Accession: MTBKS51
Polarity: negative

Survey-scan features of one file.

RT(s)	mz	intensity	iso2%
423	617.296	6.1e0	-
424	197.810	1.7e1	-
424	117.927	1.6e1	-
424	134.991	7.1e0	-
424	178.976	8.1e0	-
424	118.989	7.1e0	-
425	146.939	1.5e1	-
426	170.834	2.9e1	-
426	206.967	1.4e1	-
427	135.901	6.1e0	-
427	103.917	1.1e1	-
427	145.932	9.1e0	-
428	160.841	2.4e1	-
428	128.926	4.1e0	-
429	199.802	1.3e1	-
429	112.987	6.1e0	-
431	117.930	9.7e0	-
431	118.994	7.1e0	-
431	159.865	1.2e1	-
431	103.920	1.2e1	-
431	100.928	9.9e0	-
431	189.866	4.1e0	-
432	170.832	3.8e1	-
432	102.946	2.4e1	-
432	172.833	2.3e1	-
432	195.813	2.2e1	-
432	155.858	4.1e0	-
433	145.927	8.9e0	-
433	176.823	5.1e0	-
434	162.978	1.1e1	-
434	118.942	4.1e0	-
434	114.931	1.0e1	-
434	153.866	5.1e0	-
436	161.867	1.5e1	-
436	164.835	8.4e0	-
436	134.993	5.1e0	-
436	195.806	1.5e1	-
436	174.823	1.2e1	-
437	115.918	1.5e1	-
437	183.014	2.2e1	-
438	168.836	2.4e1	-
438	171.887	4.1e0	-
438	137.009	3.6e1	-
438	127.867	2.2e1	-
438	145.932	1.1e1	-
438	163.862	1.1e1	-
439	141.864	1.0e1	-
439	122.892	9.0e0	-
439	102.949	2.6e1	-
440	157.859	7.1e0	-
441	207.833	7.1e0	-
442	174.827	1.4e1	-
442	173.863	8.1e0	-
442	205.830	5.1e0	-
442	162.839	3.1e1	-
442	104.928	4.1e0	-
443	199.806	1.5e1	-
443	118.992	1.1e1	-
443	101.932	7.5e0	-
443	157.867	6.1e0	-
444	134.986	1.1e1	-
444	122.896	8.1e0	-
444	117.929	1.4e1	-
444	153.875	7.1e0	-
445	160.842	2.4e1	-
445	100.931	1.7e1	-
445	173.867	8.6e0	-
445	118.996	5.1e0	-
446	115.918	2.2e1	-
447	125.872	3.9e1	-
447	174.875	8.9e0	-
447	161.863	2.1e1	-
447	136.894	9.1e0	-
448	126.882	5.1e0	-
449	197.858	6.9e0	-
450	170.834	3.0e1	-
450	146.936	1.4e1	-
451	127.872	2.0e1	-
451	145.927	1.0e1	-
451	101.944	4.1e0	-
451	162.842	2.1e1	-
451	195.809	1.9e1	-
452	137.007	5.1e1	-
452	159.871	1.4e1	-
453	207.828	8.1e0	-
454	134.986	1.1e1	-
454	160.841	2.5e1	-
455	102.948	2.1e1	-
455	135.903	6.1e0	-
455	125.872	3.4e1	-
455	135.897	6.1e0	-
456	197.806	3.2e1	-
456	141.867	1.3e1	-
457	127.869	3.1e1	-
457	174.874	9.0e0	-
457	207.839	7.1e0	-
457	144.919	4.1e0	-
457	168.833	1.8e1	-
457	159.865	8.9e0	-
457	157.860	7.9e0	-
458	183.011	1.9e1	-
459	164.838	1.1e1	-
459	125.930	6.1e0	-
459	101.944	5.1e0	-
460	134.870	6.1e0	-
461	125.870	3.4e1	-
461	115.916	3.1e1	-
461	118.993	6.1e0	-
461	115.920	2.9e1	-
461	206.969	1.0e1	-
462	217.852	5.4e0	-
462	161.865	1.3e1	-
462	172.868	5.7e0	-
462	143.104	5.1e0	-
463	262.859	8.1e0	-
463	157.857	1.2e1	-
463	146.932	1.1e1	-
464	162.836	2.7e1	-
464	178.974	9.8e0	-
464	162.980	1.6e1	-
465	145.929	1.2e1	-
465	134.865	6.1e0	-
465	138.870	5.1e0	-
465	163.842	9.3e0	-
465	123.903	8.1e0	-
466	172.832	2.4e1	-
466	123.898	6.1e0	-
466	195.805	2.3e1	-
466	160.841	2.1e1	-
466	123.876	4.7e0	-
467	102.948	2.1e1	-
467	183.012	1.2e1	-
468	118.989	7.1e0	-
470	168.834	1.9e1	-
470	150.909	5.1e0	-
470	138.871	4.1e0	-
470	205.842	7.6e0	-
470	135.898	6.1e0	-
471	134.986	1.0e1	-
471	117.928	1.7e1	-
472	134.892	1.2e1	-
472	102.949	2.3e1	-
472	183.013	1.9e1	-
472	161.868	1.6e1	-
473	122.887	7.1e0	-
473	114.930	8.4e0	-
473	145.933	8.1e0	-
474	162.838	3.0e1	-
474	170.833	3.0e1	-
474	160.841	2.3e1	-
475	172.832	2.4e1	-
475	100.931	1.6e1	-
476	137.010	3.6e1	-
476	183.011	1.6e1	-
476	127.871	2.6e1	-
478	143.862	9.1e0	-
478	137.008	4.5e1	-
478	168.832	1.7e1	-
478	517.089	1.1e1	-
478	518.112	5.1e0	-
479	174.876	1.1e1	-
479	174.825	1.3e1	-
479	199.807	1.1e1	-
479	101.937	7.1e0	-
480	562.091	3.7e1	-
480	102.945	2.2e1	-
480	195.808	2.0e1	-
480	533.141	1.0e1	-
480	122.887	5.1e0	-
482	174.832	1.7e1	-
482	146.939	1.1e1	-
482	472.108	6.1e0	-
483	172.833	2.6e1	-
483	564.098	1.3e1	-
483	100.931	1.3e1	-
483	218.864	8.1e0	-
484	134.984	1.1e1	-
484	143.866	4.1e0	-
484	115.920	2.7e1	-
484	160.843	1.9e1	-
484	159.870	1.2e1	-
485	162.841	2.3e1	-
485	554.070	4.1e0	-
485	171.885	5.3e0	-
486	114.938	1.2e1	-
486	118.986	9.1e0	-
487	161.863	1.2e1	-
487	159.863	1.1e1	-
487	197.805	2.1e1	-
487	178.974	8.5e0	-
488	162.980	1.4e1	-
488	136.877	9.1e0	-
488	145.931	8.1e0	-
488	155.870	4.1e0	-
489	160.844	2.6e1	-
489	102.948	2.4e1	-
489	160.840	2.5e1	-
489	197.810	2.5e1	-
489	157.868	5.1e0	-
490	127.871	2.2e1	-
